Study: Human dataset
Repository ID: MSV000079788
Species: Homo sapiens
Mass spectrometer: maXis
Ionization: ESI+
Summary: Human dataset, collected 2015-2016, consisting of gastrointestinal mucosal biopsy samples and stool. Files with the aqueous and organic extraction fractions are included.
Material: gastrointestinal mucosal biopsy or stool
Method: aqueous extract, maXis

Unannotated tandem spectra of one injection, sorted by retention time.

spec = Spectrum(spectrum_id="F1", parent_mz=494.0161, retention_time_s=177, m_z=[129.100, 130.085, 140.076, 159.080, 169.094, 183.146, 187.142, 201.120, 240.134, 266.151], rel_int=[999, 461, 342, 313, 344, 332, 353, 311, 372, 360])

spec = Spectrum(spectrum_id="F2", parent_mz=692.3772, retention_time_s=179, m_z=[110.069, 127.086, 141.100, 169.095, 213.085, 240.131, 241.076, 342.128, 360.138, 413.167], rel_int=[548, 248, 286, 654, 341, 776, 329, 999, 316, 407])

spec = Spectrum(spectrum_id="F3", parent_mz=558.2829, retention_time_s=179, m_z=[110.070, 112.083, 129.101, 140.069, 185.090, 198.123, 203.101, 231.096, 258.107, 358.191], rel_int=[246, 305, 999, 270, 354, 280, 559, 399, 327, 273])

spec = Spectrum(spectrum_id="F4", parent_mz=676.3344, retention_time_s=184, m_z=[106.048, 110.069, 129.101, 140.069, 152.055, 156.076, 203.102, 213.090, 231.097, 407.206], rel_int=[528, 999, 664, 400, 557, 442, 597, 425, 526, 461])

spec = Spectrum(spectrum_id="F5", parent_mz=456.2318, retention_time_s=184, m_z=[110.071, 129.100, 136.071, 156.075, 158.091, 159.075, 187.072, 216.097, 227.113, 287.135], rel_int=[358, 208, 175, 999, 203, 477, 246, 324, 453, 164])

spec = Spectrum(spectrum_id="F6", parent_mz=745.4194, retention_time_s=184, m_z=[110.069, 115.082, 146.061, 155.081, 156.076, 215.141, 253.164, 310.148, 715.325, 745.418], rel_int=[688, 128, 182, 138, 429, 127, 205, 194, 130, 999])

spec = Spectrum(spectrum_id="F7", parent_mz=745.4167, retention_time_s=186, m_z=[110.070, 146.064, 147.073, 155.080, 195.088, 213.097, 252.132, 310.146, 407.203, 745.421], rel_int=[999, 647, 354, 409, 608, 357, 459, 393, 356, 864])

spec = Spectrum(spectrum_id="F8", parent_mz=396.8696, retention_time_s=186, m_z=[103.053, 110.071, 120.079, 129.101, 130.085, 147.113, 183.110, 195.085, 201.119, 244.161], rel_int=[207, 475, 999, 288, 301, 217, 179, 209, 238, 196])

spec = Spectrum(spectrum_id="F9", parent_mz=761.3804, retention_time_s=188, m_z=[129.103, 169.097, 174.058, 240.131, 241.079, 259.090, 342.125, 360.137, 413.161, 444.240], rel_int=[370, 453, 324, 322, 403, 342, 999, 373, 532, 294])

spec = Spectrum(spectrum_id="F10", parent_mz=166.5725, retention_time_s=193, m_z=[120.081, 128.051, 132.020, 133.031, 135.045, 136.054, 148.054, 155.061, 156.062, 163.063], rel_int=[381, 675, 315, 330, 418, 999, 657, 642, 360, 993])

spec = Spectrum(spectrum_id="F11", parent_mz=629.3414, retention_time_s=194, m_z=[110.069, 129.102, 143.115, 152.055, 171.079, 173.094, 195.085, 242.144, 358.220, 370.247], rel_int=[710, 999, 289, 356, 292, 347, 308, 315, 356, 333])

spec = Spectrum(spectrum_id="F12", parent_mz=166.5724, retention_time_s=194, m_z=[116.048, 128.045, 134.034, 135.048, 136.056, 148.055, 155.060, 160.043, 161.025, 163.065], rel_int=[643, 353, 319, 494, 999, 523, 633, 463, 335, 306])

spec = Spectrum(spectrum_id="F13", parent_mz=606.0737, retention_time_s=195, m_z=[129.101, 148.061, 183.114, 189.085, 201.121, 215.100, 215.137, 217.082, 247.128, 286.101], rel_int=[999, 522, 426, 835, 579, 558, 446, 538, 476, 526])

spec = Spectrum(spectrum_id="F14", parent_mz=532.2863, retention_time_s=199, m_z=[104.052, 110.070, 129.101, 141.139, 169.130, 175.119, 181.055, 195.112, 271.173, 532.288], rel_int=[300, 546, 999, 325, 264, 617, 257, 256, 362, 952])

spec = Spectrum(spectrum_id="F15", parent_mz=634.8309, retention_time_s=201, m_z=[129.101, 159.075, 169.097, 187.070, 189.086, 199.068, 215.099, 217.080, 258.107, 286.100], rel_int=[420, 312, 166, 999, 231, 177, 168, 256, 310, 170])

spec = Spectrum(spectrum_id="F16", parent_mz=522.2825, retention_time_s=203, m_z=[120.081, 129.103, 136.075, 167.123, 175.119, 181.093, 189.125, 201.121, 257.161, 422.236], rel_int=[695, 859, 999, 294, 304, 355, 330, 660, 424, 294])

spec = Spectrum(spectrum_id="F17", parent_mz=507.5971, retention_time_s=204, m_z=[102.054, 120.081, 129.102, 136.075, 144.065, 155.081, 159.077, 173.092, 175.119, 187.072], rel_int=[400, 419, 999, 387, 666, 531, 528, 610, 542, 523])

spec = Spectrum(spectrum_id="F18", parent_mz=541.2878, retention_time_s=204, m_z=[110.070, 129.103, 152.059, 155.079, 156.073, 171.114, 213.088, 226.156, 258.108, 287.137], rel_int=[549, 999, 410, 367, 376, 490, 583, 378, 441, 380])

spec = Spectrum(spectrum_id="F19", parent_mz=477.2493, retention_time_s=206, m_z=[110.071, 120.079, 129.101, 133.087, 136.076, 183.149, 187.106, 214.030, 215.033, 256.078], rel_int=[530, 528, 446, 196, 292, 277, 280, 999, 196, 212])

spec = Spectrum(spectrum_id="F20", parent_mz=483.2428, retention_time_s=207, m_z=[120.079, 129.101, 181.060, 186.122, 217.080, 260.194, 283.174, 317.215, 414.270, 481.260], rel_int=[691, 729, 166, 426, 307, 176, 182, 166, 183, 999])

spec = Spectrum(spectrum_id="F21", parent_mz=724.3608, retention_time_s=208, m_z=[120.078, 129.100, 155.080, 186.122, 260.196, 283.174, 414.269, 667.824, 721.427, 724.359], rel_int=[564, 976, 316, 444, 466, 985, 778, 212, 298, 999])

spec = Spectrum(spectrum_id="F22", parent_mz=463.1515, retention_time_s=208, m_z=[110.070, 127.048, 129.100, 187.107, 198.036, 214.031, 215.034, 216.030, 244.163, 256.077], rel_int=[110, 86, 82, 183, 82, 999, 248, 80, 183, 182])

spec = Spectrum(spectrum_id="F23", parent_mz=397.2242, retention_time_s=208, m_z=[120.079, 129.101, 130.085, 136.075, 147.112, 171.111, 181.096, 201.122, 207.110, 248.158], rel_int=[999, 476, 245, 265, 445, 308, 395, 258, 535, 508])

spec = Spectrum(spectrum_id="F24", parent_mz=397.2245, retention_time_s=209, m_z=[110.070, 120.080, 129.103, 130.085, 147.112, 171.112, 185.091, 201.122, 207.111, 248.158], rel_int=[345, 711, 999, 350, 487, 525, 388, 323, 520, 596])

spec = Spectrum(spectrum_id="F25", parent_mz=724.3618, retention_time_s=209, m_z=[120.079, 129.101, 155.081, 186.121, 260.195, 283.175, 301.184, 414.268, 603.334, 724.362], rel_int=[203, 999, 211, 493, 285, 538, 215, 500, 199, 742])

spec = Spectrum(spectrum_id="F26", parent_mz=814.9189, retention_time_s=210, m_z=[129.099, 213.084, 226.154, 284.124, 285.015, 286.138, 411.183, 456.204, 471.327, 578.310], rel_int=[577, 641, 705, 590, 612, 913, 504, 999, 844, 553])

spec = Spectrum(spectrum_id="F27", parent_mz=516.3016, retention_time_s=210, m_z=[129.099, 175.115, 225.116, 253.159, 257.155, 271.170, 399.227, 417.236, 418.237, 516.303], rel_int=[142, 198, 151, 127, 227, 120, 119, 736, 173, 999])

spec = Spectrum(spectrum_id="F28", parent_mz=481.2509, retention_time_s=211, m_z=[120.077, 129.098, 155.078, 186.118, 217.076, 268.133, 283.169, 317.207, 414.259, 481.250], rel_int=[555, 391, 89, 427, 157, 86, 154, 119, 140, 999])

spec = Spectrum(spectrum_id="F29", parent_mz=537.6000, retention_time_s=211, m_z=[110.068, 120.079, 129.099, 136.072, 173.087, 187.067, 202.076, 209.088, 226.115, 251.143], rel_int=[297, 322, 999, 625, 347, 242, 233, 237, 386, 275])

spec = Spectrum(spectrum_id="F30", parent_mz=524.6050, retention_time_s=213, m_z=[129.101, 141.101, 156.100, 185.089, 201.121, 213.084, 226.152, 229.117, 284.123, 471.324], rel_int=[198, 106, 107, 155, 999, 352, 351, 135, 293, 127])

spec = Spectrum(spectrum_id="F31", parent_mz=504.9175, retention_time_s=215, m_z=[102.054, 129.101, 136.072, 147.112, 171.074, 219.077, 230.149, 245.075, 261.085, 310.176], rel_int=[219, 999, 204, 147, 180, 269, 171, 222, 133, 154])

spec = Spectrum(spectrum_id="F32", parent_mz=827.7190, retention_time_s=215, m_z=[129.096, 130.099, 183.140, 213.077, 217.071, 226.109, 240.123, 244.118, 313.172, 544.184], rel_int=[999, 83, 105, 153, 110, 317, 161, 219, 94, 89])

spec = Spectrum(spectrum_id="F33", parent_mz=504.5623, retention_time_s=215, m_z=[120.075, 129.095, 136.070, 155.073, 171.069, 201.112, 226.109, 226.142, 245.064, 424.200], rel_int=[155, 999, 167, 160, 151, 216, 159, 152, 226, 181])

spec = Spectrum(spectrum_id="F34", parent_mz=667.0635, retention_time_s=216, m_z=[129.096, 143.110, 189.077, 199.061, 215.091, 227.055, 240.123, 245.065, 258.095, 316.099], rel_int=[999, 262, 252, 224, 225, 804, 234, 336, 222, 605])

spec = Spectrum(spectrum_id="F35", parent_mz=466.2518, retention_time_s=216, m_z=[110.065, 120.074, 129.096, 155.073, 156.094, 187.097, 201.113, 226.145, 229.107, 235.095], rel_int=[457, 281, 610, 213, 244, 286, 999, 235, 191, 313])

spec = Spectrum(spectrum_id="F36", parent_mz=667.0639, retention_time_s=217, m_z=[129.096, 143.110, 187.062, 189.077, 217.071, 227.055, 245.065, 286.089, 316.099, 387.133], rel_int=[861, 265, 306, 299, 251, 999, 400, 256, 778, 298])

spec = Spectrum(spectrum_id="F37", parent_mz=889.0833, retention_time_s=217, m_z=[129.095, 227.055, 245.065, 258.094, 288.104, 316.098, 317.103, 387.133, 388.136, 889.085], rel_int=[82, 286, 222, 81, 238, 999, 156, 569, 126, 86])

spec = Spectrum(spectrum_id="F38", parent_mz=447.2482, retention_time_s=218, m_z=[120.073, 129.097, 141.094, 147.105, 156.095, 183.101, 187.097, 201.112, 226.144, 283.164], rel_int=[203, 572, 257, 293, 314, 201, 230, 999, 203, 229])

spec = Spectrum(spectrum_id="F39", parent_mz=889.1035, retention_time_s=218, m_z=[129.098, 201.119, 227.061, 245.071, 288.115, 316.107, 317.111, 387.143, 388.142, 486.203], rel_int=[243, 109, 383, 329, 180, 999, 192, 694, 170, 149])

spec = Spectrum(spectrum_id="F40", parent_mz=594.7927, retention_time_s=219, m_z=[129.098, 141.101, 151.044, 157.093, 179.112, 198.119, 212.097, 226.113, 226.148, 240.127], rel_int=[999, 236, 188, 237, 183, 184, 218, 358, 217, 283])

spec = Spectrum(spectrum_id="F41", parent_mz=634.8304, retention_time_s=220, m_z=[129.101, 159.076, 171.111, 187.070, 217.081, 227.065, 245.075, 258.107, 286.102, 316.111], rel_int=[906, 325, 332, 329, 332, 757, 572, 330, 358, 999])

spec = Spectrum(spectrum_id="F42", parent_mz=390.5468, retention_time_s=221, m_z=[110.071, 120.079, 127.087, 129.101, 130.064, 175.083, 201.120, 223.153, 235.104, 301.187], rel_int=[999, 712, 319, 697, 358, 305, 309, 361, 415, 563])

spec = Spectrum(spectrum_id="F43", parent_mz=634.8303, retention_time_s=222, m_z=[102.055, 129.101, 143.116, 159.076, 189.084, 227.065, 240.131, 258.107, 286.104, 316.113], rel_int=[272, 759, 353, 425, 565, 999, 572, 463, 318, 709])

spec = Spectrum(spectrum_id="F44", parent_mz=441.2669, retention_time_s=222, m_z=[110.070, 120.081, 129.100, 130.085, 136.075, 187.107, 195.087, 201.122, 235.116, 237.121], rel_int=[999, 306, 515, 203, 477, 160, 170, 181, 176, 169])

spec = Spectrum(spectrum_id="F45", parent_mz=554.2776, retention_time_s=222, m_z=[110.070, 120.079, 129.102, 136.073, 155.081, 162.106, 169.096, 201.122, 213.087, 237.122], rel_int=[710, 346, 999, 257, 303, 265, 264, 629, 348, 763])

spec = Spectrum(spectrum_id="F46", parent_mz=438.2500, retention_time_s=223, m_z=[110.071, 120.079, 129.101, 171.148, 186.086, 209.102, 228.133, 257.123, 266.160, 310.175], rel_int=[765, 267, 999, 545, 501, 380, 593, 266, 416, 286])

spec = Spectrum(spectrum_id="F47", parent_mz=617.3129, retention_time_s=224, m_z=[120.080, 129.101, 207.111, 213.085, 226.116, 244.129, 344.143, 415.179, 540.000, 569.255], rel_int=[219, 999, 219, 194, 254, 267, 369, 220, 187, 272])

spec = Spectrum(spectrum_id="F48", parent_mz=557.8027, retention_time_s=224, m_z=[110.070, 120.079, 129.100, 136.070, 159.094, 197.128, 201.121, 213.091, 215.106, 231.100], rel_int=[417, 481, 999, 256, 321, 262, 489, 419, 257, 262])

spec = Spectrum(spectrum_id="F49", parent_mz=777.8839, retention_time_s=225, m_z=[133.059, 187.070, 217.080, 227.065, 245.076, 258.107, 286.101, 288.117, 316.112, 387.151], rel_int=[376, 248, 187, 999, 367, 197, 207, 331, 977, 479])

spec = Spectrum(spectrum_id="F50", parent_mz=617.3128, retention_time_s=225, m_z=[120.079, 129.101, 207.111, 213.086, 226.118, 231.060, 244.128, 344.143, 415.180, 569.255], rel_int=[187, 999, 152, 223, 206, 222, 198, 375, 231, 275])

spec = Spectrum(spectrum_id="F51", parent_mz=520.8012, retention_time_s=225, m_z=[112.083, 127.085, 129.101, 155.080, 187.105, 197.127, 217.082, 244.166, 284.155, 413.203], rel_int=[346, 999, 798, 863, 367, 350, 551, 303, 291, 345])

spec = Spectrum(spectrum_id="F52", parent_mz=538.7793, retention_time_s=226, m_z=[102.053, 129.101, 130.085, 171.075, 213.086, 215.137, 216.131, 226.119, 240.132, 244.126], rel_int=[123, 999, 116, 105, 236, 100, 166, 226, 141, 132])

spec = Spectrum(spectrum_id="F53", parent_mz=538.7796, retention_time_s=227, m_z=[120.078, 129.101, 187.108, 197.129, 201.122, 213.086, 215.137, 226.117, 240.134, 244.127], rel_int=[137, 999, 110, 116, 113, 310, 172, 216, 200, 112])

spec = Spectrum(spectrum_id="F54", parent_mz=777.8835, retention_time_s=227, m_z=[129.101, 159.075, 159.091, 171.111, 227.068, 245.074, 288.121, 316.114, 387.154, 388.161], rel_int=[361, 238, 240, 256, 423, 262, 339, 999, 464, 251])

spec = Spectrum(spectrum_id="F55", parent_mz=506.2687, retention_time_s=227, m_z=[110.072, 120.079, 129.101, 136.075, 152.057, 155.080, 197.125, 201.119, 229.116, 253.088], rel_int=[534, 288, 999, 420, 435, 272, 342, 576, 283, 295])

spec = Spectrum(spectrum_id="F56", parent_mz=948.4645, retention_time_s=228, m_z=[129.101, 227.065, 245.075, 288.116, 301.148, 316.112, 317.115, 387.149, 388.151, 486.214], rel_int=[141, 446, 385, 272, 124, 999, 176, 755, 123, 130])

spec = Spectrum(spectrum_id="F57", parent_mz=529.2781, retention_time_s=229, m_z=[120.080, 129.101, 147.110, 177.101, 187.107, 201.122, 213.085, 215.102, 244.164, 329.143], rel_int=[663, 955, 313, 575, 525, 653, 387, 374, 999, 434])

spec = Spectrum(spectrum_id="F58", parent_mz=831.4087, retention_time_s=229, m_z=[129.101, 133.059, 201.085, 227.065, 242.149, 288.118, 313.185, 316.114, 360.139, 387.151], rel_int=[386, 303, 371, 549, 662, 297, 436, 999, 382, 649])

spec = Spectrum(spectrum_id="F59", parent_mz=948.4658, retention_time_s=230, m_z=[187.070, 189.085, 227.065, 245.077, 258.107, 288.117, 301.151, 316.112, 387.151, 388.153], rel_int=[178, 139, 499, 294, 176, 342, 190, 999, 720, 157])

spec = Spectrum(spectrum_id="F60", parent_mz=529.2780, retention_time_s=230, m_z=[110.068, 120.080, 129.101, 147.113, 155.078, 183.112, 187.106, 226.153, 244.165, 329.141], rel_int=[450, 641, 999, 318, 371, 325, 603, 468, 470, 310])

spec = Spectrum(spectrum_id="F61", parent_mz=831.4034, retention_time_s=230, m_z=[129.100, 131.117, 183.146, 201.087, 242.149, 288.115, 313.187, 316.111, 387.148, 831.404], rel_int=[898, 470, 360, 445, 999, 457, 642, 534, 575, 371])

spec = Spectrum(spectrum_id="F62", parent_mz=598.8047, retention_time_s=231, m_z=[110.070, 120.080, 129.102, 187.071, 213.085, 226.154, 258.107, 286.135, 301.185, 381.141], rel_int=[844, 682, 765, 542, 649, 999, 568, 741, 737, 761])

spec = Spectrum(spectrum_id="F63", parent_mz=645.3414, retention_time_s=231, m_z=[110.072, 129.101, 136.073, 185.126, 201.084, 201.119, 231.095, 259.090, 372.171, 443.211], rel_int=[371, 532, 425, 264, 306, 306, 471, 999, 256, 345])

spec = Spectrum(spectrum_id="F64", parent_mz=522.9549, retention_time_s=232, m_z=[110.070, 120.080, 129.100, 136.073, 143.117, 171.109, 201.123, 215.101, 226.153, 301.187], rel_int=[288, 252, 999, 314, 458, 261, 419, 292, 365, 758])

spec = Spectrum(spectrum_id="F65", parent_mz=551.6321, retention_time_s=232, m_z=[110.069, 129.102, 136.074, 187.107, 201.120, 213.086, 215.101, 226.152, 235.119, 315.204], rel_int=[249, 999, 306, 615, 409, 267, 223, 420, 245, 340])

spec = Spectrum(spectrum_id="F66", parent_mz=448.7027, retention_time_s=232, m_z=[110.071, 120.079, 129.101, 133.060, 143.115, 155.083, 183.079, 184.082, 187.105, 227.103], rel_int=[150, 334, 310, 208, 123, 113, 999, 252, 146, 147])

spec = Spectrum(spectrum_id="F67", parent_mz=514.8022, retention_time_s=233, m_z=[110.069, 120.079, 127.084, 129.101, 141.100, 187.107, 201.121, 215.139, 226.111, 226.154], rel_int=[448, 243, 219, 999, 353, 339, 264, 198, 215, 266])

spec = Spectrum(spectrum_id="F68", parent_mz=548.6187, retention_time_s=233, m_z=[120.080, 129.101, 177.101, 187.105, 187.143, 201.123, 215.101, 218.148, 226.153, 315.200], rel_int=[374, 999, 226, 284, 240, 218, 181, 252, 380, 530])

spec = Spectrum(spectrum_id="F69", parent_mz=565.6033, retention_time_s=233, m_z=[120.080, 129.101, 201.085, 213.086, 226.119, 227.103, 240.131, 244.128, 262.138, 409.208], rel_int=[256, 999, 284, 305, 212, 247, 467, 212, 296, 302])

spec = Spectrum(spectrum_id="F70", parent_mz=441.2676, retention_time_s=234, m_z=[110.069, 120.079, 127.086, 129.100, 142.085, 147.111, 155.079, 187.107, 201.123, 244.163], rel_int=[999, 441, 538, 579, 391, 414, 311, 541, 392, 596])

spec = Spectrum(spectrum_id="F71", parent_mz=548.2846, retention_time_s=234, m_z=[120.079, 129.101, 177.101, 187.106, 215.102, 218.148, 226.153, 315.201, 316.202, 329.144], rel_int=[510, 999, 348, 493, 271, 366, 478, 625, 159, 182])

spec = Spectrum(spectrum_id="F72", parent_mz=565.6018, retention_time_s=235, m_z=[120.080, 129.101, 136.074, 147.112, 213.087, 215.141, 226.117, 244.130, 258.142, 344.118], rel_int=[308, 999, 170, 214, 301, 189, 353, 170, 182, 254])

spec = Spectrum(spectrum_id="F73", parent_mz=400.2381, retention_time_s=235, m_z=[110.070, 120.080, 127.084, 129.101, 143.117, 157.097, 173.127, 185.091, 187.107, 255.144], rel_int=[471, 999, 279, 519, 330, 254, 319, 277, 313, 253])

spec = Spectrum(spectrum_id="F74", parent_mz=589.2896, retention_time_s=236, m_z=[129.101, 141.098, 159.088, 185.092, 201.122, 213.084, 214.117, 226.116, 244.125, 346.243], rel_int=[999, 281, 263, 273, 444, 321, 294, 542, 626, 268])

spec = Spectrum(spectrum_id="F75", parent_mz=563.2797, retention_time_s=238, m_z=[110.070, 129.101, 159.076, 187.070, 209.102, 209.138, 216.097, 237.133, 308.169, 370.169], rel_int=[901, 484, 999, 859, 772, 536, 412, 423, 393, 469])

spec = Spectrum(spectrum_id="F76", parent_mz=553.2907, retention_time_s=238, m_z=[120.080, 129.101, 130.106, 177.100, 187.106, 201.122, 218.147, 226.154, 315.199, 329.146], rel_int=[400, 999, 241, 314, 531, 269, 421, 801, 659, 343])

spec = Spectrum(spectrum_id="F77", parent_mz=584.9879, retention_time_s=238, m_z=[110.072, 129.101, 171.111, 187.105, 199.107, 213.082, 226.115, 226.153, 254.149, 301.185], rel_int=[429, 999, 250, 351, 227, 282, 327, 358, 299, 491])

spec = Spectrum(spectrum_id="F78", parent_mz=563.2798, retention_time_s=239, m_z=[110.070, 129.100, 159.076, 181.105, 187.068, 197.126, 215.137, 216.098, 308.168, 370.169], rel_int=[689, 951, 999, 440, 475, 371, 407, 375, 519, 523])

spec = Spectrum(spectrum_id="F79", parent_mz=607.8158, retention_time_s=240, m_z=[110.070, 129.101, 136.073, 173.055, 187.106, 226.153, 272.125, 325.224, 387.150, 529.295], rel_int=[262, 768, 253, 256, 759, 999, 385, 389, 424, 602])

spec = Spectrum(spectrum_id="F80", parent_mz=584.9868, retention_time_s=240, m_z=[110.070, 120.080, 129.101, 136.074, 157.094, 159.112, 169.133, 171.078, 175.116, 226.152], rel_int=[676, 697, 999, 446, 386, 353, 408, 369, 361, 370])

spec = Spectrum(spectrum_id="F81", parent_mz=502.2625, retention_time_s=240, m_z=[102.056, 110.070, 120.079, 129.102, 147.109, 159.075, 197.129, 209.092, 226.117, 244.130], rel_int=[266, 240, 329, 999, 266, 250, 235, 279, 244, 284])

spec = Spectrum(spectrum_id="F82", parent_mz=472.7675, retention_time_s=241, m_z=[110.070, 120.079, 129.101, 143.115, 169.132, 175.117, 215.113, 242.149, 411.233, 428.261], rel_int=[404, 366, 431, 417, 622, 498, 533, 574, 369, 999])

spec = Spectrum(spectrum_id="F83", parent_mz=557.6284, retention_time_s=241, m_z=[120.080, 129.102, 136.074, 177.100, 183.113, 187.106, 201.122, 226.153, 315.200, 329.147], rel_int=[250, 794, 999, 242, 268, 284, 634, 369, 747, 255])

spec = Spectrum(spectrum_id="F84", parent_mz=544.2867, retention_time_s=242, m_z=[120.078, 129.101, 155.079, 177.099, 187.106, 201.121, 213.086, 218.149, 226.153, 315.200], rel_int=[302, 999, 290, 287, 331, 304, 235, 433, 599, 431])

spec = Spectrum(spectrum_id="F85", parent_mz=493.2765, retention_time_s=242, m_z=[110.071, 129.101, 148.059, 171.076, 173.124, 187.105, 201.122, 213.084, 226.151, 284.123], rel_int=[297, 890, 388, 288, 269, 491, 651, 263, 999, 357])

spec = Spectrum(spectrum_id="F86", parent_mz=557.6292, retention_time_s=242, m_z=[120.080, 129.101, 136.075, 187.106, 201.122, 215.101, 218.148, 226.153, 315.200, 329.146], rel_int=[378, 999, 397, 332, 363, 251, 217, 525, 566, 186])

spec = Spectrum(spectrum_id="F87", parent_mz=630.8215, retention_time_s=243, m_z=[110.068, 129.101, 159.089, 185.089, 188.069, 199.179, 213.084, 217.081, 226.150, 567.246], rel_int=[944, 720, 769, 526, 999, 827, 716, 530, 684, 515])

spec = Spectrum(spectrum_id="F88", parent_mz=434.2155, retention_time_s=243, m_z=[110.070, 119.048, 120.080, 129.102, 136.075, 147.111, 166.062, 225.094, 235.116, 257.139], rel_int=[736, 176, 412, 275, 999, 248, 192, 164, 270, 286])

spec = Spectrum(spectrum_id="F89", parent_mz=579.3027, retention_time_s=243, m_z=[110.069, 120.079, 129.101, 136.074, 173.090, 187.106, 215.100, 226.153, 227.102, 330.127], rel_int=[230, 317, 586, 352, 196, 999, 298, 566, 210, 321])

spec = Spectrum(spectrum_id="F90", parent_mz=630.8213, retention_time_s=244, m_z=[129.101, 169.096, 185.090, 188.069, 197.128, 199.179, 201.123, 213.083, 216.133, 415.224], rel_int=[999, 607, 541, 444, 472, 668, 456, 671, 444, 406])

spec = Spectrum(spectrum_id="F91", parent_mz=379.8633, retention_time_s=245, m_z=[104.051, 120.080, 129.100, 130.085, 147.110, 167.115, 183.112, 200.137, 238.144, 246.087], rel_int=[295, 999, 944, 275, 307, 250, 294, 225, 228, 399])

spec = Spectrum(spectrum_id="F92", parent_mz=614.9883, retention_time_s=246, m_z=[101.070, 120.079, 129.102, 130.049, 136.073, 147.076, 199.105, 201.086, 201.121, 218.112], rel_int=[241, 309, 999, 899, 259, 885, 266, 258, 299, 507])

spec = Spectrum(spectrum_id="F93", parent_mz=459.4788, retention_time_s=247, m_z=[110.071, 120.080, 136.075, 147.111, 166.060, 192.100, 207.122, 235.117, 237.122, 257.138], rel_int=[999, 439, 745, 152, 164, 140, 144, 298, 418, 163])

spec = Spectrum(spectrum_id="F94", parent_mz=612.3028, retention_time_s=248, m_z=[110.070, 120.080, 129.101, 136.074, 166.060, 207.121, 235.117, 237.122, 238.125, 265.116], rel_int=[328, 184, 107, 213, 109, 101, 308, 999, 152, 309])

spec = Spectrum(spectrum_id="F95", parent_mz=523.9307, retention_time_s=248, m_z=[120.078, 127.083, 129.102, 155.083, 173.056, 186.122, 187.106, 201.122, 213.086, 280.159], rel_int=[309, 382, 999, 294, 321, 313, 395, 367, 353, 321])

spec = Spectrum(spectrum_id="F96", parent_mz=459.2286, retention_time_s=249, m_z=[110.071, 120.080, 129.101, 130.085, 136.075, 166.060, 235.117, 237.122, 257.138, 285.134], rel_int=[999, 413, 137, 149, 849, 155, 314, 410, 143, 141])

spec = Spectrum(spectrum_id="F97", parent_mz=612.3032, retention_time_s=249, m_z=[110.070, 120.078, 129.101, 136.074, 166.060, 207.122, 235.118, 237.121, 238.125, 265.116], rel_int=[337, 258, 133, 189, 120, 152, 271, 999, 188, 297])

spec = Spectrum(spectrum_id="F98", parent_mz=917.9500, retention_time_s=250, m_z=[166.060, 207.125, 235.116, 237.122, 265.115, 323.168, 711.864, 712.360, 712.869, 917.954], rel_int=[564, 537, 889, 999, 690, 483, 430, 806, 411, 478])

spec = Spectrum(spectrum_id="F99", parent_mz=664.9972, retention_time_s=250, m_z=[102.054, 120.080, 129.101, 171.075, 201.122, 213.086, 226.153, 320.122, 578.313, 622.028], rel_int=[276, 670, 448, 262, 362, 474, 545, 270, 292, 999])

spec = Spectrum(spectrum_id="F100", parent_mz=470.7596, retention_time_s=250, m_z=[120.080, 129.101, 171.111, 181.095, 201.121, 207.111, 233.162, 248.159, 282.144, 446.259], rel_int=[999, 232, 116, 102, 108, 164, 269, 216, 125, 291])

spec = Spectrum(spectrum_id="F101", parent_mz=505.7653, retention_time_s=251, m_z=[110.071, 129.101, 159.075, 187.068, 201.122, 209.100, 216.097, 255.145, 287.124, 326.179], rel_int=[987, 699, 925, 921, 640, 472, 367, 999, 627, 505])

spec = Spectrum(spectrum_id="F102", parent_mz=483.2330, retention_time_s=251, m_z=[110.071, 129.102, 141.100, 159.078, 187.107, 201.122, 213.086, 223.153, 226.154, 427.181], rel_int=[964, 373, 267, 361, 411, 999, 502, 263, 303, 363])

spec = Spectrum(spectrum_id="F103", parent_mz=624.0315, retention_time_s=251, m_z=[393.969, 475.993, 477.987, 540.005, 558.015, 622.029], rel_int=[45, 41, 66, 104, 48, 999])

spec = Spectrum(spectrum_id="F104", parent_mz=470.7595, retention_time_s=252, m_z=[120.080, 121.082, 129.101, 147.112, 181.096, 199.108, 207.112, 233.163, 248.159, 446.258], rel_int=[999, 104, 121, 139, 114, 116, 115, 207, 191, 265])

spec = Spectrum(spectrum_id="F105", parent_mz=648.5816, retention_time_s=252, m_z=[110.071, 129.101, 157.132, 159.089, 185.127, 188.069, 201.125, 205.095, 213.086, 387.177], rel_int=[266, 280, 999, 252, 663, 353, 194, 192, 403, 208])

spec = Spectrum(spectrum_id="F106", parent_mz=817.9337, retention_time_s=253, m_z=[129.103, 183.145, 213.086, 235.097, 241.081, 282.177, 342.128, 360.137, 413.164, 612.332], rel_int=[501, 813, 660, 408, 594, 469, 999, 648, 687, 776])

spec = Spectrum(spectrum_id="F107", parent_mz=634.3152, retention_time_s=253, m_z=[110.070, 120.080, 129.100, 136.073, 183.113, 186.126, 187.106, 200.139, 201.121, 214.119], rel_int=[766, 717, 699, 922, 659, 625, 574, 518, 999, 671])

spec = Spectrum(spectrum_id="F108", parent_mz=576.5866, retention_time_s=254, m_z=[110.072, 115.085, 120.081, 129.102, 185.127, 187.105, 201.124, 203.064, 344.142, 415.182], rel_int=[366, 298, 468, 999, 368, 268, 531, 314, 321, 292])

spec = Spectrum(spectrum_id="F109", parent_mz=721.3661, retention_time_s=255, m_z=[110.071, 120.079, 129.102, 171.075, 201.120, 219.079, 229.118, 244.092, 247.073, 261.118], rel_int=[321, 475, 891, 350, 779, 753, 374, 356, 999, 414])

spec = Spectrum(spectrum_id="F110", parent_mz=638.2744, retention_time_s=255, m_z=[129.101, 143.080, 157.133, 185.128, 185.163, 203.068, 231.059, 256.165, 344.144, 426.150], rel_int=[783, 529, 752, 934, 574, 541, 999, 949, 582, 622])

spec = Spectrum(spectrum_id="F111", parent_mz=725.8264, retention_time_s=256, m_z=[120.081, 129.099, 133.060, 173.054, 187.069, 190.080, 201.121, 207.111, 235.103, 261.119], rel_int=[734, 530, 717, 999, 392, 851, 543, 599, 487, 659])

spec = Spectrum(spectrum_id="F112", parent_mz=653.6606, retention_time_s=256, m_z=[120.078, 129.101, 136.075, 143.079, 183.112, 191.084, 201.125, 226.120, 226.153, 315.202], rel_int=[268, 999, 290, 510, 322, 554, 337, 311, 681, 302])

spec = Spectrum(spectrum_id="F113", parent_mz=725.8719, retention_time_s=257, m_z=[102.060, 110.078, 120.088, 129.109, 133.068, 173.067, 201.140, 235.123, 240.148, 261.136], rel_int=[551, 574, 999, 835, 756, 488, 453, 549, 509, 455])

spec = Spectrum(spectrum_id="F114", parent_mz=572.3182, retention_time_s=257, m_z=[110.077, 129.110, 183.123, 187.117, 201.136, 213.098, 215.113, 226.167, 244.180, 427.209], rel_int=[331, 403, 228, 425, 999, 277, 207, 256, 185, 242])

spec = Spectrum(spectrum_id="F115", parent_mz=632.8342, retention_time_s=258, m_z=[110.078, 120.088, 129.109, 133.068, 136.085, 155.089, 173.066, 187.117, 201.136, 459.257], rel_int=[538, 399, 560, 340, 321, 283, 624, 395, 999, 286])

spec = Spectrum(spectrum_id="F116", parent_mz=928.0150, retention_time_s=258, m_z=[110.080, 245.127, 332.158, 558.322, 588.300, 707.891, 708.388, 708.885, 863.485, 928.017], rel_int=[255, 236, 378, 193, 206, 691, 284, 313, 261, 999])

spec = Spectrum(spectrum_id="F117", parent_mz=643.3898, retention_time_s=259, m_z=[102.065, 114.066, 120.093, 129.115, 171.092, 219.103, 230.173, 245.101, 263.166, 264.168], rel_int=[322, 233, 337, 999, 234, 302, 317, 432, 996, 279])

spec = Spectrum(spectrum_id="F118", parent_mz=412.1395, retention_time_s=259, m_z=[110.082, 120.094, 141.077, 197.148, 231.078, 314.162, 315.164, 316.163, 332.176, 333.181], rel_int=[64, 77, 55, 55, 109, 999, 106, 55, 631, 135])
